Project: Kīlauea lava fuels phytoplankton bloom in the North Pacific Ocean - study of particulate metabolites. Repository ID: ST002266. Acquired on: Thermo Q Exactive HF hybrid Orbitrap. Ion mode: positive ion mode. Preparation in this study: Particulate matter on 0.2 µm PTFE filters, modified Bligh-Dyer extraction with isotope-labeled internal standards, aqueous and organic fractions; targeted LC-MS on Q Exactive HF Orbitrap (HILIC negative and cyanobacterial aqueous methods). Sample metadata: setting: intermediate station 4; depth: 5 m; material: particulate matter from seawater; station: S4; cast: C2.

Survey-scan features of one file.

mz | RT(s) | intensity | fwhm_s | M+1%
183.965 | 52 | 1.1e5 | 4 | -
228.134 | 53 | 5.2e5 | 2 | -
102.971 | 53 | 4.6e5 | 153 | -
232.118 | 53 | 3.4e5 | 2 | -
613.160 | 53 | 3.1e5 | 1 | -
194.089 | 53 | 3.1e5 | 2 | -
113.060 | 53 | 3.0e5 | 2 | -
262.888 | 53 | 2.5e5 | 16 | -
125.096 | 53 | 1.9e5 | 38 | -
269.161 | 53 | 1.4e5 | 1 | -
222.920 | 53 | 1.1e5 | 3 | -
155.107 | 53 | 8.9e4 | 4 | -
309.939 | 53 | 6.8e4 | 2 | -
172.133 | 53 | 6.7e5 | 2 | -
348.070 | 53 | 4.5e5 | 2 | -
143.045 | 53 | 3.4e5 | 1 | -
491.224 | 53 | 2.4e5 | 1 | -
99.045 | 53 | 2.3e5 | 3 | -
105.004 | 53 | 2.3e5 | 4 | -
332.075 | 53 | 2.3e5 | 1 | -
370.053 | 53 | 1.7e5 | 1 | -
170.081 | 53 | 8.9e4 | 1 | -
111.044 | 53 | 8.1e4 | 41 | -
109.065 | 53 | 6.9e4 | 3 | -
202.107 | 53 | 8.4e5 | 2 | -
182.118 | 53 | 5.4e5 | 2 | -
184.133 | 53 | 5.3e5 | 2 | -
168.565 | 53 | 3.4e5 | 32 | -
260.197 | 53 | 3.4e5 | 2 | -
369.127 | 53 | 3.2e5 | 1 | -
345.046 | 53 | 3.0e5 | 1 | -
211.058 | 53 | 2.8e5 | 1 | -
215.089 | 53 | 1.6e5 | 3 | -
219.134 | 53 | 1.0e5 | 3 | -
242.150 | 54 | 5.8e5 | 2 | -
158.154 | 54 | 4.2e5 | 1 | -
373.098 | 54 | 4.0e5 | 2 | -
183.077 | 54 | 3.8e5 | 2 | -
101.060 | 54 | 3.7e5 | 3 | -
206.076 | 54 | 3.0e5 | 1 | -
163.079 | 54 | 2.8e5 | 2 | -
489.190 | 54 | 2.1e5 | 1 | -
210.124 | 54 | 2.0e5 | 1 | -
126.066 | 54 | 1.9e5 | 1 | -
213.123 | 54 | 1.8e5 | 2 | -
180.136 | 54 | 1.6e5 | 1 | -
210.062 | 54 | 1.3e5 | 2 | -
125.060 | 54 | 1.2e5 | 44 | -
258.145 | 54 | 1.2e5 | 1 | -
354.947 | 54 | 9.8e4 | 3 | -
110.060 | 54 | 9.1e4 | 4 | -
179.981 | 54 | 8.6e4 | 3 | -
157.122 | 54 | 8.4e4 | 21 | -
221.084 | 54 | 8.7e5 | 2 | -
317.135 | 54 | 6.6e5 | 2 | -
246.963 | 54 | 4.8e5 | 3 | -
194.129 | 54 | 4.6e5 | 2 | -
308.954 | 54 | 4.1e5 | 2 | -
229.155 | 54 | 3.0e5 | 2 | -
232.980 | 54 | 2.7e5 | 2 | -
257.113 | 54 | 2.3e5 | 1 | -
220.043 | 54 | 2.2e5 | 3 | -
125.553 | 54 | 2.1e5 | 3 | -
180.088 | 54 | 1.6e5 | 2 | -
217.957 | 54 | 1.6e5 | 1 | -
248.961 | 54 | 1.5e5 | 3 | -
304.922 | 54 | 1.5e5 | 3 | -
260.946 | 54 | 1.5e5 | 3 | -
241.029 | 54 | 1.4e5 | 4 | -
114.045 | 54 | 1.4e5 | 2 | -
220.998 | 54 | 1.4e5 | 2 | -
122.033 | 54 | 1.4e5 | 2 | -
282.928 | 54 | 1.3e5 | 2 | -
180.070 | 54 | 1.3e5 | 2 | -
157.054 | 54 | 1.3e5 | 1 | -
231.027 | 54 | 1.2e5 | 1 | -
109.102 | 54 | 1.2e5 | 68 | -
262.943 | 54 | 1.1e5 | 3 | -
157.047 | 54 | 1.1e5 | 6 | -
185.042 | 54 | 1.0e5 | 7 | -
171.063 | 54 | 8.3e4 | 5 | -
304.929 | 54 | 8.2e4 | 2 | -
159.030 | 54 | 8.1e4 | 3 | -
216.096 | 54 | 8.0e4 | 3 | -
209.045 | 54 | 8.0e5 | 2 | 11
202.180 | 54 | 7.7e5 | 2 | -
288.192 | 54 | 7.0e5 | 2 | -
116.053 | 54 | 6.3e5 | 3 | -
191.034 | 54 | 6.1e5 | 2 | -
244.014 | 54 | 5.0e5 | 2 | -
162.998 | 54 | 4.3e5 | 2 | -
250.600 | 54 | 4.1e5 | 2 | -
184.980 | 54 | 3.7e5 | 3 | -
179.016 | 54 | 2.9e5 | 2 | -
230.139 | 54 | 2.9e5 | 2 | -
218.139 | 54 | 2.7e5 | 2 | -
267.080 | 54 | 2.5e5 | 2 | -
233.150 | 54 | 2.4e5 | 2 | -
330.936 | 54 | 2.3e5 | 3 | -
228.035 | 54 | 2.3e5 | 2 | -
286.972 | 54 | 2.3e5 | 2 | -
204.159 | 54 | 2.2e5 | 2 | -
306.004 | 54 | 2.2e5 | 3 | -
311.057 | 54 | 2.2e5 | 2 | -
270.181 | 54 | 2.1e5 | 2 | -
246.011 | 54 | 2.1e5 | 2 | -
224.982 | 54 | 2.0e5 | 2 | -
131.039 | 54 | 1.9e5 | 2 | -
127.033 | 54 | 1.8e5 | 1 | -
289.062 | 54 | 1.8e5 | 1 | -
187.009 | 54 | 1.7e5 | 2 | -
283.058 | 54 | 1.7e5 | 1 | -
308.107 | 54 | 1.6e5 | 1 | -
222.032 | 54 | 1.6e5 | 3 | -
185.049 | 54 | 1.6e5 | 2 | -
133.541 | 54 | 1.4e5 | 2 | -
228.993 | 54 | 1.4e5 | 3 | -
284.022 | 54 | 1.2e5 | 2 | -
248.038 | 54 | 1.2e5 | 1 | -
242.938 | 54 | 1.1e5 | 2 | -
284.925 | 54 | 1.1e5 | 3 | -
208.065 | 54 | 1.0e5 | 1 | -
98.097 | 54 | 9.4e4 | 44 | -
300.035 | 54 | 7.9e4 | 2 | -
185.033 | 54 | 7.3e4 | 3 | -
243.059 | 55 | 3.8e5 | 2 | -
200.040 | 55 | 2.9e5 | 2 | -
223.056 | 55 | 2.9e5 | 2 | -
198.007 | 55 | 2.4e5 | 3 | -
246.145 | 55 | 2.1e5 | 2 | -
143.068 | 55 | 1.8e5 | 2 | -
205.019 | 55 | 1.6e5 | 3 | -
222.113 | 55 | 1.6e5 | 3 | -
254.042 | 55 | 1.5e5 | 2 | -
239.034 | 55 | 1.5e5 | 4 | -
253.110 | 55 | 1.5e5 | 2 | -
259.991 | 55 | 1.5e5 | 2 | -
197.027 | 55 | 1.3e5 | 2 | -
239.989 | 55 | 1.2e5 | 2 | -
108.081 | 55 | 1.2e5 | 5 | -
321.982 | 55 | 1.1e5 | 2 | -
216.094 | 55 | 9.8e4 | 9 | -
170.027 | 55 | 8.9e4 | 169 | -
140.068 | 55 | 7.7e4 | 79 | -
325.088 | 55 | 8.4e5 | 1 | -
190.013 | 55 | 6.9e5 | 2 | -
153.041 | 55 | 6.6e5 | 2 | -
196.154 | 55 | 6.6e5 | 2 | -
168.123 | 55 | 5.3e5 | 2 | -
135.030 | 55 | 3.6e5 | 2 | -
260.161 | 55 | 3.2e5 | 2 | -
213.000 | 55 | 2.9e5 | 2 | -
303.106 | 55 | 2.5e5 | 1 | -
197.115 | 55 | 2.0e5 | 2 | -
175.036 | 55 | 1.6e5 | 2 | -
319.064 | 55 | 1.4e5 | 1 | -
272.955 | 55 | 1.3e5 | 1 | -
251.029 | 55 | 1.1e5 | 1 | -
293.988 | 55 | 1.0e5 | 1 | -
238.042 | 55 | 1.0e5 | 1 | -
353.087 | 55 | 9.5e4 | 1 | -
110.522 | 55 | 9.5e4 | 3 | -
352.160 | 55 | 8.8e4 | 2 | -
157.086 | 55 | 8.1e4 | 18 | -
184.097 | 55 | 6.4e5 | 2 | 11
278.037 | 55 | 3.8e5 | 2 | -
270.958 | 55 | 3.3e5 | 2 | -
120.024 | 55 | 3.1e5 | 4 | -
212.139 | 55 | 3.0e5 | 2 | -
187.058 | 55 | 2.9e5 | 2 | -
260.113 | 55 | 2.3e5 | 2 | -
309.035 | 55 | 2.0e5 | 2 | -
294.015 | 55 | 2.0e5 | 2 | -
286.142 | 55 | 2.0e5 | 2 | -
220.032 | 55 | 1.8e5 | 2 | -
110.035 | 55 | 1.8e5 | 2 | -
236.009 | 55 | 1.8e5 | 2 | -
248.976 | 55 | 1.6e5 | 1 | -
113.035 | 55 | 1.6e5 | 2 | -
250.111 | 55 | 1.6e5 | 2 | -
165.535 | 55 | 1.4e5 | 1 | -
224.078 | 55 | 1.3e5 | 2 | -
195.113 | 55 | 1.2e5 | 2 | -
364.117 | 55 | 1.2e5 | 2 | -
310.967 | 55 | 1.1e5 | 1 | -
181.072 | 55 | 1.1e5 | 15 | -
296.048 | 55 | 1.0e5 | 1 | -
311.032 | 55 | 1.0e5 | 1 | -
163.019 | 55 | 8.0e4 | 7 | -
307.126 | 55 | 3.8e5 | 2 | -
288.203 | 55 | 3.5e5 | 3 | -
241.155 | 55 | 1.4e5 | 3 | -
172.170 | 55 | 1.1e5 | 2 | -
236.114 | 55 | 1.1e5 | 2 | -
215.897 | 55 | 9.1e4 | 8 | -
118.992 | 55 | 6.5e4 | 8 | -
208.100 | 56 | 2.3e5 | 2 | -
212.053 | 56 | 1.6e5 | 3 | -
125.045 | 56 | 9.6e4 | 17 | -
155.993 | 56 | 7.7e4 | 4 | -
